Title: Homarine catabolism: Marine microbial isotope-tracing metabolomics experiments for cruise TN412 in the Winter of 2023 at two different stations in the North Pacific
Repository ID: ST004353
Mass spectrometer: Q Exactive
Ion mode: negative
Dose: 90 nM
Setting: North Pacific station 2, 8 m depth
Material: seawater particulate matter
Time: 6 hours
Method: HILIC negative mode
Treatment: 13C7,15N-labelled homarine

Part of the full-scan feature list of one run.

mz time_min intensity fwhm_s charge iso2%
652.790 24.96 1.4e6 14 - -
802.740 24.96 1.3e6 9 - -
666.281 24.96 1.3e6 9 2 -
754.083 24.96 1.2e6 5 - -
732.093 24.96 1.1e6 10 - -
767.414 24.96 1.0e6 4 - -
590.815 24.96 1.0e6 16 - -
686.277 24.96 1.0e6 13 - -
633.294 24.96 9.9e5 10 - -
580.312 24.96 9.4e5 11 - -
295.405 24.96 8.8e5 18 - -
877.708 24.96 8.8e5 10 - -
789.404 24.96 8.3e5 7 - -
643.797 24.96 7.8e5 16 - -
739.260 24.96 7.4e5 5 - -
256.927 24.96 6.5e5 19 - -
684.109 24.96 5.0e5 5 - -
